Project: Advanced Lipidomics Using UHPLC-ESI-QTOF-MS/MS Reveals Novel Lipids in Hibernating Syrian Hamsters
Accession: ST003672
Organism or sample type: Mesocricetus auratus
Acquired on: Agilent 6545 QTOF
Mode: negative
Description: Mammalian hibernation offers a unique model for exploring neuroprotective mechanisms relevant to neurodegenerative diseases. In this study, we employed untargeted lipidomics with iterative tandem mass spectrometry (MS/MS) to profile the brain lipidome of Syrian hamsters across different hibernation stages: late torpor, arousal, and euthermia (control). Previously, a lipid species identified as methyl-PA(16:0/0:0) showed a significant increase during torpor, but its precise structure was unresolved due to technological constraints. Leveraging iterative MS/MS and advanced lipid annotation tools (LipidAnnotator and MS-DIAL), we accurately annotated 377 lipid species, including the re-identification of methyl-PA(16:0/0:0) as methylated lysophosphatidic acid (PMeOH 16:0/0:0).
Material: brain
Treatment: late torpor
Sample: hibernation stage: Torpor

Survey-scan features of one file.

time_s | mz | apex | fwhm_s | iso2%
489 | 942.585 | 1.3e3 | 9 | 22
489 | 352.998 | 1.1e3 | 42 | -
490 | 713.511 | 1.8e3 | 8 | -
490 | 843.593 | 1.2e3 | 10 | -
491 | 846.525 | 2.1e3 | 9 | -
491 | 742.537 | 1.8e3 | 9 | -
491 | 715.511 | 1.8e3 | 9 | -
492 | 842.590 | 2.1e3 | 10 | -
492 | 223.019 | 1.6e3 | 61 | -
492 | 796.512 | 1.1e3 | 11 | -
492 | 1006.009 | 1.1e3 | 72 | -
492 | 847.529 | 1.2e3 | 8 | -
492 | 183.004 | 1.1e3 | 59 | -
492 | 345.014 | 1.0e3 | 36 | -
493 | 481.425 | 2.8e3 | 35 | -
493 | 471.280 | 1.1e3 | 55 | -
494 | 737.509 | 1.5e3 | 8 | -
495 | 761.540 | 2.9e3 | 8 | -
496 | 228.938 | 1.1e3 | 21 | -
496 | 754.538 | 4.7e3 | 10 | -
497 | 608.525 | 4.8e3 | 8 | -
497 | 611.499 | 1.5e3 | 7 | -
497 | 146.967 | 1.2e3 | 36 | -
497 | 182.970 | 1.1e3 | 24 | -
497 | 168.972 | 3.8e3 | 54 | -
497 | 156.942 | 1.1e3 | 15 | -
498 | 511.016 | 2.1e3 | 70 | -
498 | 609.528 | 2.0e3 | 8 | -
499 | 593.019 | 1.7e3 | 60 | -
500 | 143.991 | 1.3e3 | 25 | -
500 | 934.589 | 1.0e3 | 6 | -
500 | 837.548 | 5.3e3 | 8 | 16
500 | 847.559 | 1.1e3 | 10 | -
501 | 482.428 | 1.1e3 | 30 | -
501 | 887.568 | 3.7e3 | 7 | -
502 | 804.575 | 7.9e3 | 10 | -
503 | 119.923 | 2.2e3 | 57 | -
503 | 521.274 | 2.0e3 | 89 | -
503 | 147.004 | 1.7e3 | 75 | -
504 | 768.554 | 7.1e3 | 10 | 13
504 | 116.972 | 1.0e3 | 12 | -
504 | 805.578 | 4.2e3 | 10 | -
504 | 774.528 | 2.6e3 | 24 | -
504 | 638.536 | 1.0e3 | 9 | -
505 | 860.591 | 4.5e3 | 8 | -
505 | 862.596 | 1.0e3 | 7 | -
505 | 509.375 | 9.8e2 | 11 | -
505 | 878.602 | 7.9e3 | 8 | 20
505 | 913.579 | 1.4e3 | 7 | -
505 | 578.514 | 9.6e2 | 9 | -
506 | 861.595 | 2.4e3 | 8 | -
506 | 792.553 | 1.7e3 | 8 | 22
507 | 740.522 | 1.7e3 | 10 | -
507 | 641.510 | 9.7e2 | 7 | -
508 | 968.606 | 1.2e3 | 8 | -
508 | 101.966 | 1.8e3 | 90 | -
509 | 910.517 | 2.8e3 | 9 | -
509 | 828.515 | 6.9e3 | 9 | 18
510 | 842.590 | 2.8e3 | 12 | 27
510 | 992.521 | 1.7e3 | 8 | -
510 | 171.065 | 1.6e3 | 91 | -
510 | 787.555 | 3.6e3 | 8 | 17
510 | 796.548 | 1.0e3 | 10 | -
511 | 812.543 | 1.5e3 | 20 | -
511 | 790.532 | 1.3e3 | 8 | -
511 | 777.526 | 1.2e3 | 9 | -
511 | 102.931 | 1.0e3 | 22 | -
512 | 940.528 | 1.1e3 | 18 | -
512 | 482.298 | 1.0e3 | 89 | -
512 | 866.588 | 2.2e3 | 13 | -
512 | 339.326 | 1.7e3 | 92 | -
513 | 859.528 | 1.2e3 | 12 | -
513 | 167.975 | 1.1e3 | 54 | -
513 | 776.523 | 2.5e3 | 9 | -
514 | 735.540 | 1.3e3 | 9 | -
514 | 858.525 | 2.2e3 | 15 | -
515 | 836.543 | 5.9e3 | 21 | -
515 | 946.572 | 1.7e3 | 9 | -
516 | 225.160 | 4.0e3 | 237 | -
516 | 941.003 | 4.4e3 | 97 | -
516 | 1027.570 | 1.5e3 | 8 | -
516 | 699.494 | 9.8e2 | 25 | -
517 | 945.566 | 2.5e3 | 10 | -
518 | 776.579 | 1.1e3 | 12 | -
522 | 470.278 | 3.2e3 | 76 | -
522 | 773.531 | 2.4e3 | 10 | -
522 | 854.531 | 1.1e3 | 9 | -
522 | 672.496 | 1.0e3 | 10 | -
523 | 469.026 | 2.1e3 | 69 | -
523 | 1034.789 | 9.9e2 | 7 | -
524 | 772.528 | 4.6e3 | 9 | -
524 | 838.595 | 3.2e3 | 8 | -
524 | 842.612 | 2.0e3 | 6 | -
524 | 889.581 | 1.7e3 | 11 | -
524 | 870.645 | 1.5e3 | 7 | -
524 | 468.281 | 4.2e3 | 56 | -
524 | 966.610 | 4.2e3 | 10 | 25
524 | 187.096 | 1.6e3 | 39 | -
524 | 1070.594 | 1.5e3 | 8 | -
524 | 787.583 | 1.4e3 | 7 | -
524 | 860.603 | 9.7e2 | 8 | -
525 | 827.601 | 5.1e3 | 7 | -
525 | 874.534 | 4.3e3 | 6 | 23
525 | 826.547 | 1.7e3 | 9 | -
525 | 822.512 | 1.6e3 | 7 | 93
525 | 902.565 | 6.6e3 | 6 | 28
525 | 788.586 | 5.5e3 | 7 | 18
525 | 824.585 | 4.4e3 | 9 | 21
525 | 768.580 | 1.5e3 | 9 | -
525 | 695.545 | 1.1e3 | 15 | -
526 | 988.592 | 3.4e3 | 9 | 17
526 | 1112.582 | 1.4e3 | 9 | -
526 | 906.590 | 2.8e3 | 9 | -
526 | 765.526 | 2.2e3 | 9 | -
526 | 813.569 | 1.5e3 | 8 | -
527 | 681.530 | 1.1e3 | 36 | -
527 | 846.525 | 1.1e3 | 9 | -
528 | 764.522 | 4.6e3 | 9 | -
528 | 904.617 | 2.7e3 | 10 | -
528 | 715.972 | 1.7e3 | 89 | -
528 | 830.528 | 1.1e3 | 8 | -
529 | 864.610 | 1.9e3 | 7 | -
529 | 113.023 | 1.2e3 | 3 | -
530 | 748.527 | 4.2e3 | 9 | -
531 | 130.943 | 1.4e3 | 8 | -
531 | 132.922 | 1.1e3 | 43 | -
532 | 697.489 | 1.8e3 | 9 | -
532 | 115.920 | 1.5e3 | 74 | -
532 | 427.017 | 1.1e3 | 12 | -
533 | 429.013 | 1.3e3 | 53 | -
533 | 668.455 | 2.6e3 | 8 | -
533 | 997.012 | 1.5e3 | 98 | -
533 | 619.432 | 1.2e3 | 6 | -
534 | 696.486 | 3.1e3 | 8 | -
534 | 616.430 | 2.6e3 | 7 | 85
534 | 804.515 | 4.0e3 | 7 | 14
534 | 793.747 | 1.4e3 | 8 | -
535 | 582.508 | 1.6e3 | 9 | -
535 | 621.523 | 5.3e3 | 8 | -
535 | 820.775 | 2.3e3 | 8 | 22
535 | 886.518 | 1.7e3 | 7 | -
535 | 669.458 | 1.6e3 | 8 | -
536 | 158.974 | 2.4e3 | 9 | -
536 | 792.744 | 1.9e3 | 9 | -
536 | 556.511 | 1.1e3 | 8 | -
537 | 752.522 | 2.3e3 | 10 | -
537 | 828.711 | 1.0e3 | 7 | -
537 | 814.695 | 1.3e3 | 7 | -
537 | 564.496 | 1.2e3 | 10 | -
537 | 804.574 | 9.6e2 | 5 | -
538 | 698.511 | 2.2e3 | 14 | -
538 | 183.102 | 1.8e3 | 9 | -
538 | 1118.626 | 1.2e3 | 6 | -
538 | 1057.602 | 1.1e3 | 6 | -
538 | 893.597 | 3.3e3 | 6 | 22
538 | 975.599 | 1.6e3 | 5 | -
539 | 1035.620 | 5.5e3 | 7 | 22
539 | 765.567 | 2.2e3 | 7 | 49
539 | 897.609 | 1.9e3 | 6 | -
539 | 726.505 | 1.8e3 | 6 | -
539 | 830.493 | 1.7e3 | 5 | -
539 | 1117.623 | 2.2e3 | 6 | -
539 | 890.598 | 1.5e3 | 8 | 30
539 | 644.502 | 1.4e3 | 7 | -
539 | 847.569 | 1.1e3 | 9 | -
540 | 775.548 | 6.5e3 | 9 | -
540 | 815.605 | 6.2e3 | 7 | 11
540 | 814.604 | 2.5e3 | 7 | -
540 | 811.590 | 2.3e3 | 7 | -
540 | 624.505 | 1.9e3 | 4 | -
540 | 1520.208 | 1.6e3 | 6 | 38
540 | 979.611 | 1.3e3 | 6 | -
540 | 848.585 | 1.2e3 | 7 | -
540 | 860.542 | 1.1e3 | 24 | -
540 | 810.563 | 1.6e3 | 9 | -
541 | 715.575 | 1.2e3 | 9 | -
541 | 640.553 | 1.2e3 | 8 | -
541 | 776.552 | 2.9e3 | 10 | -
543 | 772.555 | 2.1e3 | 10 | -
543 | 1605.174 | 1.5e3 | 8 | 51
543 | 1523.172 | 3.3e3 | 8 | 46
545 | 1691.144 | 1.0e3 | 8 | -
545 | 876.584 | 7.3e3 | 12 | 7
545 | 838.559 | 6.3e3 | 13 | -
546 | 718.538 | 1.6e3 | 11 | -
546 | 770.530 | 1.3e3 | 12 | -
546 | 890.557 | 1.2e3 | 10 | -
546 | 730.471 | 1.1e3 | 13 | -
546 | 1526.136 | 5.8e3 | 8 | 50
547 | 819.575 | 3.1e3 | 9 | -
547 | 832.533 | 1.4e3 | 12 | -
547 | 796.584 | 1.2e3 | 12 | -
547 | 1608.139 | 2.3e3 | 9 | -
547 | 817.573 | 1.7e3 | 12 | -
547 | 850.534 | 1.6e3 | 13 | -
547 | 154.947 | 1.3e3 | 18 | -
548 | 958.587 | 2.4e3 | 14 | -
549 | 729.467 | 2.4e3 | 13 | -
549 | 768.531 | 2.4e3 | 12 | -
550 | 1038.584 | 4.7e3 | 14 | 22
550 | 877.553 | 1.3e3 | 7 | -
550 | 396.392 | 2.5e3 | 29 | -
550 | 687.543 | 2.0e3 | 7 | -
550 | 896.559 | 1.8e3 | 13 | -
550 | 811.472 | 1.0e3 | 11 | -
550 | 912.533 | 1.0e3 | 10 | -
551 | 830.528 | 2.0e3 | 11 | -
551 | 833.453 | 1.9e3 | 13 | -
551 | 768.598 | 4.6e3 | 9 | 15
551 | 1120.586 | 1.7e3 | 13 | 22
551 | 828.620 | 1.3e3 | 9 | -
552 | 840.608 | 4.3e3 | 10 | -
552 | 889.625 | 1.4e3 | 8 | -
552 | 786.564 | 1.5e3 | 6 | -
552 | 804.574 | 1.1e3 | 10 | -
553 | 395.389 | 7.5e3 | 29 | -
553 | 974.532 | 1.4e3 | 7 | -
553 | 151.995 | 1.3e3 | 7 | -
553 | 888.622 | 2.7e3 | 7 | -
554 | 810.525 | 7.8e3 | 9 | -
554 | 892.529 | 3.6e3 | 8 | 19
554 | 152.991 | 2.7e3 | 7 | -
554 | 628.549 | 1.3e3 | 7 | -
554 | 622.478 | 1.4e3 | 2 | -
555 | 1552.150 | 1.7e3 | 7 | 43
555 | 840.583 | 3.9e3 | 7 | -
555 | 791.598 | 1.3e3 | 7 | -
555 | 975.612 | 1.2e3 | 7 | -
556 | 868.609 | 2.8e3 | 14 | -
556 | 811.606 | 1.4e3 | 9 | -
556 | 903.599 | 1.2e3 | 4 | -
556 | 950.613 | 1.1e3 | 5 | -
556 | 864.611 | 1.3e3 | 9 | 34
557 | 762.564 | 6.5e3 | 9 | 46
557 | 812.603 | 5.7e3 | 8 | -
557 | 724.527 | 2.6e3 | 10 | -
557 | 974.609 | 1.7e3 | 7 | -
558 | 840.711 | 1.7e3 | 10 | -
558 | 581.393 | 1.6e3 | 46 | -
558 | 725.531 | 1.4e3 | 8 | -
559 | 650.540 | 2.0e3 | 13 | -
559 | 647.539 | 4.5e3 | 13 | -
559 | 627.522 | 3.7e3 | 13 | -
559 | 794.610 | 1.6e3 | 6 | -
559 | 590.512 | 1.4e3 | 13 | -
559 | 582.526 | 1.4e3 | 15 | -
559 | 854.726 | 1.2e3 | 11 | -
560 | 846.791 | 1.8e3 | 9 | 24
560 | 740.522 | 1.7e3 | 18 | -
560 | 796.549 | 1.3e3 | 33 | -
560 | 722.503 | 1.2e3 | 10 | -
561 | 608.524 | 5.1e3 | 9 | -
561 | 628.529 | 1.6e3 | 10 | -
561 | 916.569 | 1.5e3 | 18 | -
561 | 646.551 | 1.6e3 | 10 | -
562 | 843.589 | 1.9e3 | 18 | -
562 | 521.367 | 1.2e3 | 33 | -
563 | 579.393 | 6.7e3 | 54 | -
563 | 609.527 | 2.2e3 | 10 | -
563 | 1660.169 | 3.5e3 | 12 | -
564 | 798.575 | 1.3e3 | 24 | -
564 | 745.557 | 1.1e3 | 15 | -
564 | 822.569 | 1.6e3 | 14 | -
564 | 746.567 | 1.5e3 | 8 | -
565 | 621.473 | 5.5e3 | 19 | -
565 | 1661.173 | 3.6e3 | 12 | -
565 | 856.539 | 1.3e3 | 30 | -
566 | 690.507 | 2.5e3 | 9 | -
566 | 744.553 | 2.2e3 | 17 | -
566 | 858.548 | 1.6e3 | 18 | -
567 | 794.547 | 2.7e3 | 20 | -
567 | 903.596 | 2.2e3 | 20 | -
568 | 815.563 | 1.7e3 | 41 | -
570 | 755.483 | 2.7e3 | 21 | -
570 | 1146.602 | 1.9e3 | 10 | -
570 | 876.548 | 1.5e3 | 22 | -
570 | 837.486 | 1.2e3 | 11 | -
570 | 1004.578 | 1.1e3 | 9 | -
571 | 1064.599 | 5.1e3 | 21 | 18
571 | 814.559 | 3.2e3 | 45 | -
571 | 620.525 | 2.7e3 | 9 | -
571 | 859.468 | 2.3e3 | 9 | -
571 | 922.575 | 1.9e3 | 21 | -
572 | 756.486 | 1.2e3 | 20 | -
572 | 1147.605 | 1.1e3 | 8 | -
572 | 941.471 | 1.1e3 | 7 | -
573 | 760.527 | 1.5e3 | 10 | -
574 | 410.279 | 2.2e3 | 35 | -
574 | 1550.115 | 1.2e3 | 9 | 49
576 | 875.523 | 1.6e3 | 9 | -
576 | 899.539 | 1.3e3 | 10 | -
577 | 1118.549 | 1.1e3 | 10 | -
578 | 955.547 | 3.7e3 | 10 | -
578 | 875.531 | 1.3e3 | 7 | -
578 | 666.296 | 1.2e3 | 9 | -
578 | 898.536 | 2.3e3 | 9 | -
578 | 804.619 | 1.6e3 | 8 | -
578 | 810.604 | 1.1e3 | 10 | -
578 | 584.293 | 1.1e3 | 11 | -
579 | 305.214 | 3.6e3 | 24 | -
579 | 1036.547 | 2.5e3 | 11 | 22
579 | 858.590 | 9.7e2 | 8 | -
579 | 954.544 | 7.7e3 | 10 | -
579 | 744.598 | 4.3e3 | 10 | 14
579 | 399.269 | 2.2e3 | 237 | -
580 | 960.605 | 3.1e3 | 9 | -
580 | 807.593 | 2.9e3 | 7 | -
580 | 780.575 | 2.2e3 | 9 | -
580 | 830.613 | 1.6e3 | 7 | -
581 | 986.620 | 6.2e3 | 10 | 25
581 | 1009.613 | 1.9e3 | 16 | -
581 | 523.452 | 1.4e3 | 8 | -
582 | 926.608 | 6.6e3 | 17 | -
582 | 782.572 | 1.6e3 | 11 | -
582 | 1068.623 | 1.6e3 | 9 | -
582 | 538.518 | 1.3e3 | 8 | -
583 | 277.183 | 5.1e3 | 24 | -
583 | 927.612 | 3.8e3 | 17 | -
583 | 1008.609 | 3.5e3 | 17 | -
584 | 1090.611 | 1.9e3 | 15 | -
584 | 847.611 | 1.0e3 | 16 | -
585 | 880.528 | 3.7e3 | 12 | -
586 | 962.532 | 1.7e3 | 11 | -
586 | 952.611 | 1.3e3 | 12 | -
587 | 1033.614 | 1.3e3 | 9 | -
588 | 812.623 | 1.3e3 | 12 | -
588 | 131.034 | 1.3e3 | 19 | -
589 | 1032.611 | 2.0e3 | 12 | -
589 | 950.609 | 4.6e3 | 11 | -
591 | 519.283 | 1.1e3 | 30 | -
592 | 152.991 | 5.3e3 | 99 | -
592 | 892.528 | 1.5e3 | 38 | -
593 | 876.622 | 1.4e3 | 9 | -
593 | 595.541 | 3.4e3 | 24 | -
594 | 756.598 | 3.7e3 | 10 | -
594 | 748.527 | 1.6e3 | 11 | -
594 | 816.618 | 1.1e3 | 9 | -
594 | 151.995 | 2.9e3 | 95 | -
594 | 468.281 | 2.5e3 | 5 | -
595 | 111.004 | 2.5e3 | 28 | -
595 | 596.544 | 1.6e3 | 22 | -
595 | 143.991 | 9.9e2 | 5 | -
596 | 806.589 | 2.2e3 | 12 | -
596 | 757.601 | 1.7e3 | 11 | -
596 | 873.630 | 1.8e3 | 10 | -
597 | 724.528 | 1.4e3 | 12 | -
597 | 791.627 | 7.2e3 | 10 | 14
597 | 102.965 | 1.3e3 | 18 | -
598 | 517.297 | 1.2e3 | 18 | -
598 | 770.613 | 9.6e2 | 22 | -
599 | 664.281 | 1.0e3 | 14 | -
600 | 338.244 | 2.9e3 | 239 | -
600 | 773.577 | 1.3e3 | 13 | -
602 | 906.544 | 3.6e3 | 12 | 18
602 | 988.547 | 1.6e3 | 12 | 28
603 | 185.081 | 1.2e3 | 11 | -
604 | 823.560 | 6.3e3 | 10 | -
604 | 715.527 | 1.9e3 | 9 | -
605 | 798.600 | 1.1e3 | 9 | -
605 | 736.527 | 1.0e3 | 10 | -
606 | 1012.546 | 3.4e3 | 12 | 23
606 | 586.496 | 2.9e3 | 11 | 38
606 | 1094.549 | 1.8e3 | 13 | -
606 | 637.540 | 1.2e3 | 13 | -
606 | 824.498 | 1.1e3 | 9 | -
607 | 584.294 | 1.3e3 | 11 | -
607 | 726.317 | 1.1e3 | 12 | -
607 | 864.520 | 1.0e3 | 12 | -
607 | 664.513 | 3.5e3 | 10 | 14
607 | 874.536 | 2.3e3 | 12 | -
607 | 851.527 | 1.6e3 | 12 | -
607 | 644.314 | 1.0e3 | 11 | -
608 | 550.519 | 3.8e3 | 9 | -
608 | 293.175 | 3.6e3 | 23 | -
608 | 636.537 | 2.4e3 | 11 | -
608 | 870.523 | 1.3e3 | 8 | -
608 | 956.539 | 1.1e3 | 12 | -
609 | 892.629 | 4.0e3 | 10 | -
609 | 756.554 | 2.1e3 | 11 | -
609 | 666.296 | 1.5e3 | 12 | -
610 | 904.617 | 3.8e3 | 12 | 25
610 | 944.610 | 1.5e3 | 11 | -
610 | 1053.631 | 1.3e3 | 12 | -
611 | 849.571 | 5.9e3 | 7 | 15
611 | 187.097 | 1.3e3 | 80 | -
611 | 642.566 | 1.2e3 | 10 | -
611 | 893.630 | 9.8e2 | 9 | -
612 | 814.619 | 5.4e3 | 9 | -
612 | 794.612 | 1.6e3 | 8 | -
612 | 171.065 | 1.6e3 | 71 | -
612 | 942.005 | 1.1e3 | 67 | -
612 | 842.596 | 2.3e3 | 9 | -
612 | 1052.628 | 2.3e3 | 11 | -
613 | 764.580 | 3.9e3 | 9 | -
613 | 860.553 | 9.7e2 | 9 | -
613 | 791.599 | 6.9e3 | 8 | 17
613 | 728.604 | 3.4e3 | 9 | -
613 | 770.568 | 1.3e3 | 19 | -
613 | 813.622 | 1.3e3 | 9 | -
613 | 996.617 | 1.0e3 | 15 | -
